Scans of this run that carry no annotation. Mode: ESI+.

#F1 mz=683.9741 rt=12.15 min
681.709,100
681.957,77
681.455,71
682.212,52
117.096,48
680.967,32
680.719,25
175.138,25
157.125,22
233.179,22
681.220,22
562.372,21
133.090,21
555.366,20
496.335,20
679.460,20
467.314,19
504.333,19
490.318,19
680.462,18
682.463,18
115.080,17
533.343,17
468.303,17
417.267,17
453.295,16
584.390,16
482.310,16
563.373,15
438.287,15
409.273,15
511.338,15
446.289,15
447.293,15
519.838,14
670.956,14

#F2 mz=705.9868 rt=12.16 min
117.094,100
685.460,85
685.716,74
99.085,67
467.311,64
702.731,63
540.357,60
685.967,60
233.180,59
438.290,57
496.328,55
186.128,55
447.291,55
133.090,54
554.375,53
704.478,53
371.245,52
157.126,52
389.255,51
518.342,49
482.317,49
409.266,46
612.413,44
380.248,44
703.727,44
547.365,43
175.137,42
663.457,42
703.975,42
489.329,41
525.855,41
177.117,41
87.047,40
433.275,39

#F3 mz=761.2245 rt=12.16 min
496.334,100
467.312,98
409.270,90
438.290,88
525.353,83
447.295,73
737.502,69
679.463,66
554.373,60
380.249,59
621.420,59
563.378,58
505.336,56
389.254,55
117.095,55
496.835,55
175.137,54
759.523,51
467.813,50
438.794,46
525.855,44
409.771,38
554.875,37
583.394,36
186.128,36
612.417,35
351.229,34
157.126,32
583.895,31
233.180,30
313.202,29
157.108,29
738.505,28
680.463,27
99.085,25
380.751,22

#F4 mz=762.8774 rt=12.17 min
496.331,100
438.291,97
467.311,96
737.504,86
447.295,83
409.270,74
679.461,72
525.353,72
505.335,69
117.095,68
621.419,68
563.378,66
554.374,63
759.858,58
175.137,58
496.833,56
389.253,54
380.250,51
583.395,51
759.522,46
186.128,45
525.855,44
760.189,44
467.813,41
438.793,40
233.178,38
409.772,37
554.874,37
99.085,33
157.126,31
738.506,30
612.416,29
351.226,27
583.898,27
680.462,26
115.080,26

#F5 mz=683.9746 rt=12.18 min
681.956,100
681.708,81
117.095,66
681.456,60
175.139,43
682.210,39
680.463,34
680.721,32
679.462,32
680.961,30
99.084,29
133.091,29
497.325,29
562.376,27
389.251,27
682.453,25
569.375,25
490.317,24
475.312,24
447.293,24
621.414,24
446.289,23
518.343,23
525.352,23
505.331,23
233.180,23
540.357,23
591.398,22
475.811,22
526.348,21
410.266,21
493.306,21
380.250,20
438.289,20
681.218,20
403.251,20

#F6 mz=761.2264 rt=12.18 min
467.311,100
438.290,91
525.353,80
496.333,79
737.502,76
409.270,74
447.295,69
679.461,62
117.095,60
621.421,56
496.834,54
554.373,54
505.335,52
380.249,50
389.253,49
563.377,47
175.137,46
467.813,45
438.792,42
583.395,40
759.522,37
525.853,37
186.127,34
409.771,34
554.876,32
233.177,31
612.419,29
351.227,27
738.509,26
680.464,25
583.894,23
157.124,23
331.211,22
612.915,22
641.437,21
215.149,21

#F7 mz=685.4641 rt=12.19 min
685.464,100
117.095,14
682.211,11
175.136,10
681.962,10
446.291,9
682.457,8
438.290,8
447.290,8
591.398,8
410.259,7
533.351,7
424.277,7
620.414,7
621.411,7
489.323,7
186.129,7
584.385,6
540.356,6
496.332,6
576.387,6
410.760,6
511.339,6
453.294,6
518.350,6
562.375,6
133.090,6
395.250,6
87.048,6
157.127,6
519.330,6
563.367,6
417.269,6
505.333,5
637.414,5
670.446,5

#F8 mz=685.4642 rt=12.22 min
685.462,100
682.220,14
117.096,11
453.297,11
447.292,10
424.275,9
670.948,8
496.332,8
438.291,8
679.458,8
526.346,8
555.364,8
115.080,7
446.281,7
639.404,7
681.963,7
233.183,7
175.137,6
371.239,6
467.817,6
512.336,6
410.263,6
99.087,6
381.240,6
606.393,6
489.331,6
497.328,6
505.331,6
496.836,6
519.341,6
504.333,6
533.351,6
562.358,6
621.411,6
576.384,5
511.334,5

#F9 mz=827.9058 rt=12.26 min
827.902,100
825.968,13
117.095,10
233.179,9
778.871,9
87.049,7
795.539,7
388.243,6
175.136,6
779.540,6
115.080,6
737.498,6
165.104,6
463.290,6
504.331,5
621.424,5
424.278,5
157.126,5
447.301,5
417.776,4
438.789,4
563.377,4
549.367,4
825.529,4
591.400,4
533.346,4
620.921,4
562.366,4
808.893,4
753.498,4
825.898,4
779.191,4

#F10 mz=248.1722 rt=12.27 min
124.092,100
148.091,28
165.118,13
125.092,12
107.063,10
189.119,7
83.066,6
149.094,5

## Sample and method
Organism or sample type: Mus musculus
MS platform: impact
Study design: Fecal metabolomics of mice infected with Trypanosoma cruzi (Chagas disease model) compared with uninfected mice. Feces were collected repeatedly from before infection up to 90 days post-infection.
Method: LC-MS C18 positive ESI, maXis Impact
Time: day 35 post-infection
Material: feces
Infection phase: post
Latitude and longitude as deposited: 32.84 N, 117.26 W
Treatment: Trypanosoma cruzi infection (CL+Luc)
Health: Chagas disease (infected)
Extract: 50% methanol
MassIVE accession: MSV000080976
